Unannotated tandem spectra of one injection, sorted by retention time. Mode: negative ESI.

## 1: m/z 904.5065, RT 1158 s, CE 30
{"peak_list": [[904.504,100.0],[164.927,94.6],[548.270,76.4],[223.965,70.3],[875.897,67.8],[237.876,67.0],[219.026,64.3],[274.994,59.9]]}

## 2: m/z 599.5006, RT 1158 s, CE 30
{"peak_list": [[61.988,100.0],[91.808,2.1]]}

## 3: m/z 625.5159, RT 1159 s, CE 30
{"peak_list": [[61.988,100.0]]}

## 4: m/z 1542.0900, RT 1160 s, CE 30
{"peak_list": [[303.233,100.0],[327.232,73.2],[283.265,42.8],[91.809,41.8],[766.536,37.2],[464.315,31.3],[774.549,29.7],[1141.102,22.5],[884.436,21.3],[1528.917,21.1],[424.855,20.7],[65.469,19.7],[91.805,19.1],[310.041,18.8],[135.652,18.2],[288.537,17.8],[155.741,17.5],[101.156,17.2],[163.436,17.0],[150.258,16.9],[145.078,16.8],[80.607,15.7],[65.147,15.3],[119.613,15.3],[63.849,15.1],[68.347,14.4],[59.944,14.3],[68.814,13.8]]}

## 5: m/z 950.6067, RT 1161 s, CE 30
{"peak_list": [[112.986,100.0],[234.283,5.2],[486.316,5.1],[583.761,4.9],[210.944,4.8],[367.932,4.4]]}

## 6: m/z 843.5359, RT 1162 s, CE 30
{"peak_list": [[327.233,100.0],[279.234,99.0],[775.542,78.4],[328.236,67.6],[297.281,63.6],[78.959,37.1],[465.318,33.4],[283.242,29.4],[464.315,28.5],[284.247,22.5],[132.992,18.6],[505.982,18.2],[97.881,17.5],[212.864,16.0]]}

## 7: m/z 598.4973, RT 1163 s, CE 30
{"peak_list": [[61.988,100.0],[185.082,92.5],[333.705,88.9],[314.981,88.5],[226.889,78.7],[331.777,78.7],[51.061,68.2],[57.953,63.9]]}

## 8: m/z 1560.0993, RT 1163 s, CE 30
{"peak_list": [[283.265,100.0],[303.234,79.8],[329.248,56.2],[91.810,44.9],[91.804,26.3],[818.054,19.6],[446.493,17.8],[284.272,16.3],[96.294,14.2],[121.481,13.6],[228.517,13.5],[137.554,13.4],[78.717,12.6],[69.294,12.3],[79.867,12.1],[90.453,11.9],[78.959,11.6],[59.749,10.3],[60.796,10.1]]}

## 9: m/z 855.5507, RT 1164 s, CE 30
{"peak_list": [[283.264,100.0],[305.249,62.0],[303.233,46.6],[329.249,31.9],[284.268,25.3],[304.236,25.3],[795.576,20.7],[796.582,15.3],[792.550,12.5],[168.043,11.9],[78.959,4.4],[285.260,3.9],[730.160,3.8],[224.070,3.4],[480.299,3.2],[646.526,3.0],[770.535,3.0],[61.988,2.9],[403.296,2.8],[502.942,2.7],[372.205,2.6],[218.168,2.5],[75.088,2.5],[87.933,2.2]]}

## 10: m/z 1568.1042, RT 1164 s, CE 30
{"peak_list": [[329.248,100.0],[283.267,74.3],[327.233,63.9],[774.549,44.6],[792.554,39.5],[91.806,30.3],[464.314,24.1],[140.012,22.3],[78.959,12.3],[285.258,11.3],[283.238,10.4],[196.038,9.2],[229.196,7.6],[507.499,7.4],[330.253,6.8],[795.689,6.7],[1446.006,6.5],[378.112,6.0],[71.738,5.8],[132.542,5.7],[425.760,5.6],[205.723,5.6],[86.864,5.4],[204.515,4.9],[110.977,4.8],[65.483,4.7],[70.878,4.5],[59.449,4.3]]}

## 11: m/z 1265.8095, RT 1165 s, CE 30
{"peak_list": [[87.009,100.0],[74.025,91.4],[1136.458,83.2],[924.936,74.2],[92.090,62.6],[208.925,62.5],[105.027,61.0],[82.871,54.5]]}

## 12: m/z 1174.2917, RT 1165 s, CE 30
{"peak_list": [[223.028,100.0],[165.041,73.7],[91.022,68.0],[149.010,19.6],[224.029,12.4],[274.316,12.1],[897.097,11.9],[889.224,11.3],[625.344,11.2],[135.818,10.5],[132.955,10.3],[155.151,9.6]]}

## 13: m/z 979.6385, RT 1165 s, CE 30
{"peak_list": [[283.264,100.0],[329.249,95.4],[792.545,40.9],[78.959,19.6],[529.223,13.3],[478.464,12.7],[241.173,12.3],[288.128,11.1],[315.108,11.0],[182.142,10.5],[116.042,10.0],[83.882,9.3]]}

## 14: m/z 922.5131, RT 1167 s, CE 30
{"peak_list": [[196.037,100.0],[922.515,46.1],[459.211,41.1],[283.267,39.1],[298.002,37.7],[514.364,32.7],[541.538,30.5],[459.772,30.4],[261.971,30.3],[428.688,29.9],[596.690,29.8],[357.133,28.0],[140.012,27.8],[84.038,27.2],[171.821,27.1],[94.877,25.2]]}

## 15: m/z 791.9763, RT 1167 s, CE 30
{"peak_list": [[283.264,100.0],[329.249,91.7],[285.259,28.2],[140.012,11.6],[196.038,9.8],[480.307,8.1],[231.212,5.3],[78.959,5.2],[59.013,2.5],[462.297,1.6],[675.613,1.4],[767.703,1.4],[579.715,1.3],[749.705,1.2],[174.846,1.0]]}

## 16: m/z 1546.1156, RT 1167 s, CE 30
{"peak_list": [[91.808,100.0],[329.248,36.1],[783.142,29.4],[757.211,28.7],[82.273,24.0],[103.578,23.4],[69.033,21.6],[110.428,21.6],[74.813,21.3],[56.134,21.1],[50.268,18.8]]}

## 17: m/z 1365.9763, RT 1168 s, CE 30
{"peak_list": [[1149.710,100.0],[1057.258,90.3],[505.530,82.1],[1015.590,81.8],[832.972,80.8],[209.146,76.2],[311.238,73.9],[266.823,73.6]]}

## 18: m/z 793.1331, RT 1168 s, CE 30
{"peak_list": [[283.264,100.0],[329.249,83.4],[285.258,20.7],[330.252,17.5],[284.268,16.8],[480.308,10.9],[140.012,9.6],[78.959,9.6],[196.038,8.6],[286.263,6.2],[231.212,2.8],[59.013,2.5],[329.308,1.7],[232.214,1.6],[234.172,1.6],[214.050,1.5],[93.108,1.4],[481.310,1.4],[335.709,1.4],[224.858,1.3],[250.182,1.3],[104.982,1.3]]}

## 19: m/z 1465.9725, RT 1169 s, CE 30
{"peak_list": [[422.985,100.0],[515.690,79.6],[330.327,76.3],[155.127,72.9],[58.965,60.5]]}

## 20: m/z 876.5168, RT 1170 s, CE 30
{"peak_list": [[283.263,100.0],[329.250,84.0],[285.259,27.0],[541.598,15.2],[392.104,14.9],[280.312,14.8],[421.944,14.1],[262.309,14.0],[643.414,13.5],[80.115,11.4],[91.932,11.2],[139.136,11.1],[70.975,11.1],[58.937,10.4]]}

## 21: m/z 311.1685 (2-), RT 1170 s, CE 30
{"peak_list": [[311.169,100.0],[183.012,5.6],[446.590,1.5],[396.695,1.4],[91.808,1.4],[152.381,1.4],[185.321,1.3],[435.572,1.3],[59.134,1.1]]}

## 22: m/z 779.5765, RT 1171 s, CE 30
{"peak_list": [[331.265,100.0],[332.267,98.3],[303.233,83.2],[297.280,55.9],[779.572,51.5],[255.234,39.4],[140.012,17.5],[78.959,17.4],[256.236,16.5],[464.315,11.1],[516.197,10.3],[328.238,9.6],[327.236,9.5],[329.242,9.4],[290.734,8.7],[446.302,8.7],[317.815,7.9],[317.771,7.7],[61.036,7.0],[114.048,6.6],[59.014,6.5]]}

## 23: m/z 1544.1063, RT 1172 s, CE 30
{"peak_list": [[303.233,100.0],[283.264,84.0],[329.248,58.4],[750.542,34.7],[91.811,25.2],[91.805,24.1],[792.551,18.8],[285.259,16.2],[196.039,12.2],[140.012,12.2],[480.306,11.7],[623.900,10.2],[320.843,9.5],[291.696,9.2],[483.391,9.0],[1111.477,9.0],[479.155,8.8],[329.315,7.9],[92.226,7.9],[381.861,7.9],[78.959,7.7],[59.013,7.7],[81.622,7.2],[74.944,7.2],[70.445,6.9],[85.665,6.6],[86.076,6.4],[61.986,6.0]]}

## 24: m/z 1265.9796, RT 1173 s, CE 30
{"peak_list": [[428.302,100.0],[482.903,95.8],[1045.159,92.6],[160.000,90.6],[428.362,90.2],[255.066,84.2],[53.963,69.6]]}

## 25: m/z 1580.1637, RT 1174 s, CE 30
{"peak_list": [[283.265,100.0],[329.247,86.8],[792.548,44.4],[91.809,23.8],[285.259,19.6],[1031.747,12.6],[930.786,11.2],[582.321,10.2],[78.850,10.1],[91.804,9.7],[140.012,9.5],[459.265,9.2],[173.964,9.0],[79.081,8.7],[78.959,7.7],[65.128,7.0],[60.018,7.0],[60.236,6.5]]}

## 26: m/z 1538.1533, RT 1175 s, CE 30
{"peak_list": [[303.233,100.0],[304.236,29.6],[750.546,21.9],[751.543,18.2],[464.314,17.4],[91.810,11.0],[259.244,6.7],[140.012,5.9],[91.804,4.9],[446.306,4.3],[968.572,3.9],[1455.969,3.6],[1112.888,3.6],[564.490,3.5],[389.046,3.3],[576.024,3.2],[130.427,3.1],[338.102,2.9],[98.216,2.9],[86.156,2.9],[118.874,2.8],[89.955,2.5],[63.561,2.5],[118.650,2.4],[59.014,2.4],[50.602,2.1]]}

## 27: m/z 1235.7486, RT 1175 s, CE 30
{"peak_list": [[152.996,100.0],[279.233,49.0],[78.959,25.7],[433.236,4.3],[96.969,4.0],[415.227,3.7],[932.879,3.4],[719.471,3.3],[329.252,3.2],[571.915,3.1],[211.270,2.9],[168.941,2.9],[274.744,2.8],[171.005,2.7],[166.940,2.5],[56.917,2.0]]}

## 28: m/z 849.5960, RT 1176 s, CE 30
{"peak_list": [[61.988,100.0],[799.290,3.8],[304.236,3.3],[570.817,2.9],[303.233,2.7],[94.109,2.5],[93.050,2.3]]}

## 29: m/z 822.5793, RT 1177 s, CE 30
{"peak_list": [[281.249,100.0],[283.264,32.9],[772.586,22.9],[309.281,4.0],[508.342,3.5],[168.043,2.4],[281.281,2.1],[255.233,1.8],[673.185,1.4],[224.069,1.1],[157.111,1.0]]}

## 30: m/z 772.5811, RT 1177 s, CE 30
{"peak_list": [[281.249,100.0],[283.265,34.6],[772.580,10.8],[255.234,5.0],[309.279,4.6],[168.044,4.0],[78.959,3.1],[328.389,2.5],[467.855,2.5],[429.110,2.3],[109.940,2.3],[434.808,2.3],[372.793,2.2],[57.001,2.1],[256.728,2.1],[181.923,2.1]]}

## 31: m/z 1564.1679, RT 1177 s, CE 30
{"peak_list": [[329.249,100.0],[91.806,38.5],[777.561,31.2],[776.555,28.2],[303.233,27.9],[330.253,17.3],[464.314,9.9],[285.258,9.4],[78.959,8.4],[199.816,8.2],[817.081,8.1],[139.917,7.5],[194.765,7.3],[106.729,7.1],[66.138,6.4],[180.289,6.4],[82.171,6.4],[74.540,6.2],[100.768,6.2],[60.662,6.2],[64.539,6.0],[68.077,6.0],[59.794,5.6],[69.990,5.3]]}

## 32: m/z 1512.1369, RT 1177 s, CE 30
{"peak_list": [[303.233,100.0],[91.808,46.3],[750.545,26.2],[464.316,10.8],[259.244,7.9],[389.647,7.3],[614.810,7.0],[91.803,6.3],[199.293,6.3],[246.503,6.1],[342.812,6.1],[196.039,6.0],[109.201,5.9],[202.322,5.7],[142.678,5.6],[96.590,5.5],[130.887,5.5],[65.318,5.4],[250.543,5.3],[223.059,5.3],[62.438,5.1],[50.174,4.6],[59.155,4.5],[50.161,3.9]]}

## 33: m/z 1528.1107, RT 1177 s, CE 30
{"peak_list": [[303.232,100.0],[329.249,90.8],[91.809,26.0],[750.541,17.8],[464.315,16.6],[674.000,14.6],[94.653,13.5],[769.924,13.2],[140.012,13.0],[164.901,12.6],[81.070,11.8],[99.071,11.8],[91.959,10.4]]}

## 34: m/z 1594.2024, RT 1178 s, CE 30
{"peak_list": [[281.248,100.0],[255.233,98.6],[283.264,66.6],[282.252,24.1],[773.578,21.8],[256.237,12.0],[772.577,9.0],[284.267,7.7],[746.563,7.6],[1285.566,6.9],[714.765,6.0],[888.093,5.6],[296.844,5.5],[309.280,5.4],[417.670,5.4],[429.121,5.4],[259.938,5.3],[81.438,5.3],[97.820,5.1],[257.428,5.0],[301.408,5.0],[79.190,4.9],[127.505,4.8],[136.352,4.8],[104.627,4.7],[112.303,4.6],[73.612,4.4],[50.077,4.3]]}

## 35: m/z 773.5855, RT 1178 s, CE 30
{"peak_list": [[281.248,100.0],[327.233,60.1],[282.252,50.0],[283.265,23.8],[464.315,19.1],[284.267,17.9],[283.239,10.9],[140.012,10.4],[78.959,9.3],[446.301,6.9],[196.038,6.8],[168.042,5.6],[59.013,5.1],[551.560,4.8],[265.954,4.6],[99.976,4.1]]}

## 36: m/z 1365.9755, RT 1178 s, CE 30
{"peak_list": [[607.911,100.0],[505.893,81.6],[364.986,75.6],[222.787,73.0],[216.186,67.7],[175.845,66.7],[87.940,65.9],[92.053,62.0]]}

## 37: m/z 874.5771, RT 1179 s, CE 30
{"peak_list": [[112.986,100.0],[91.808,40.6],[203.936,4.3],[200.662,4.3],[64.497,4.2],[96.915,4.1],[131.200,4.0],[119.449,4.0],[63.569,3.6]]}

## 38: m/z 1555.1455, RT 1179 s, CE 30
{"peak_list": [[91.809,100.0],[283.264,70.8],[303.232,69.8],[329.249,20.2],[893.683,19.4],[304.233,19.1],[199.457,17.1],[211.212,17.1],[152.864,16.9],[60.412,14.6],[122.075,14.6],[74.815,13.7],[69.995,12.9],[61.348,12.4]]}

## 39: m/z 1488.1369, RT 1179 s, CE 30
{"peak_list": [[281.249,100.0],[255.232,46.6],[700.525,27.2],[436.282,7.0],[116.843,5.1]]}

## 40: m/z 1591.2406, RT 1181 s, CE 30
{"peak_list": [[743.607,100.0],[168.043,67.1],[78.959,38.9],[281.248,23.1],[91.808,13.7],[283.265,5.7],[747.954,3.6],[278.898,3.5],[134.036,3.4],[107.803,3.4],[82.627,3.4],[216.943,3.4],[98.873,3.2],[227.516,2.8],[60.936,2.5],[64.075,2.5],[60.078,2.4]]}

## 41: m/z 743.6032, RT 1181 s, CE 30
{"peak_list": [[279.233,100.0],[168.043,63.7],[280.236,62.3],[78.959,51.5],[283.265,44.5],[284.267,20.7],[140.012,5.7],[451.089,5.2],[195.990,5.2],[281.249,5.1],[462.305,4.9],[307.323,4.8],[146.969,4.5],[384.163,4.5],[154.954,4.3],[205.939,4.2],[114.078,3.7]]}

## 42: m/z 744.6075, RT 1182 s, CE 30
{"peak_list": [[168.043,100.0],[78.959,77.0],[280.236,60.9],[744.607,53.2],[281.238,27.1],[283.266,23.7],[284.269,19.2],[279.232,13.3],[392.731,13.2],[285.767,12.7],[256.051,12.1],[418.336,11.9],[206.077,11.8],[86.104,10.2],[77.973,9.6]]}

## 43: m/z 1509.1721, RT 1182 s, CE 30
{"peak_list": [[303.232,100.0],[91.807,43.3],[750.544,39.9],[1212.740,15.1],[484.760,15.1],[1149.635,13.9],[316.858,12.9],[741.060,12.4],[259.496,10.9],[52.720,10.7],[162.263,10.7],[146.409,10.0],[78.959,9.9],[121.627,9.7],[63.583,9.6],[53.659,8.5]]}

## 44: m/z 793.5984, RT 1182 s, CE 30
{"peak_list": [[283.264,100.0],[329.249,81.1],[330.252,67.3],[284.268,65.9],[743.607,43.1],[78.959,37.9],[168.043,32.8],[140.012,19.8],[285.259,19.6],[286.262,19.3],[196.038,9.9],[480.307,8.7],[481.311,7.6],[59.013,6.9],[329.208,2.8],[331.262,2.7],[284.236,2.1],[122.002,1.7],[351.254,1.6],[264.806,1.5],[137.045,1.5]]}

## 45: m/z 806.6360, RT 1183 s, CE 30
{"peak_list": [[255.233,100.0],[283.264,44.3],[746.570,28.2],[168.043,9.1],[78.959,8.3],[256.236,2.7],[745.617,2.4],[224.070,2.4],[747.575,2.0],[508.339,2.0],[169.047,1.6],[284.268,1.5],[82.957,1.3],[170.048,1.1]]}

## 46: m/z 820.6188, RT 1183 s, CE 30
{"peak_list": [[61.988,100.0],[331.264,19.4],[743.604,14.2],[309.280,12.8],[78.959,7.6],[168.043,6.5],[281.248,4.7],[346.887,3.6],[519.857,3.6],[286.787,3.4],[158.070,3.4],[465.965,3.3],[205.116,3.0],[126.144,3.0],[64.039,2.8],[63.067,2.7]]}

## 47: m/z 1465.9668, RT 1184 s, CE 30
{"peak_list": [[1241.418,100.0],[830.172,82.3],[88.074,63.8],[52.918,61.1]]}

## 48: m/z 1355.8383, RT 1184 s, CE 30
{"peak_list": [[113.024,100.0],[668.333,77.2],[227.756,75.0],[161.046,70.0],[832.128,66.7],[303.233,60.7],[223.210,57.8],[53.942,50.4]]}

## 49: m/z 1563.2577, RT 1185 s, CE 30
{"peak_list": [[168.043,100.0],[743.610,71.6],[744.616,65.2],[78.959,63.6],[91.805,22.7],[91.811,11.8],[329.246,8.1],[854.778,7.5],[1166.165,7.1],[1161.083,6.9],[139.467,6.4],[789.599,6.2],[464.312,6.0],[86.385,6.0],[119.518,5.9],[191.546,5.7],[126.191,5.3],[88.488,5.3],[53.436,5.1],[61.631,4.9],[64.083,4.8],[67.328,4.8],[111.104,4.5],[58.910,4.5],[104.239,4.5],[53.165,4.2],[56.392,4.0]]}

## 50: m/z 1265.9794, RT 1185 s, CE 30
{"peak_list": [[1204.860,100.0],[502.721,99.4],[787.642,99.0],[503.073,94.2],[572.837,93.2],[708.557,90.4],[585.313,78.2]]}

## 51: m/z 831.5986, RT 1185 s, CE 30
{"peak_list": [[281.249,100.0],[283.264,38.5],[772.586,17.6],[168.043,4.0],[78.959,2.8],[508.340,2.5],[224.069,2.5],[279.233,1.2]]}

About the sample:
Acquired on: Thermo Q Exactive Orbitrap
Preparation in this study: Heart tissue (15 mg) extracted with 90% isopropanol, dried, reconstituted in acetonitrile/isopropanol/water with Splash Lipidomix standards. C18 reversed-phase UHPLC, Q Exactive Orbitrap, data-dependent MS/MS, positive and negative mode in separate runs.
Run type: pooled QC
Method: negative mode
Sample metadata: material: Heart; sample source: Heart; chromatography: Reversed phase; Imtakt Cadenza CD-C18 (150 x 2.1mm, 3um)
Study: Effect of high fat diet on heart lipidome in CHCHD10 mutant mice
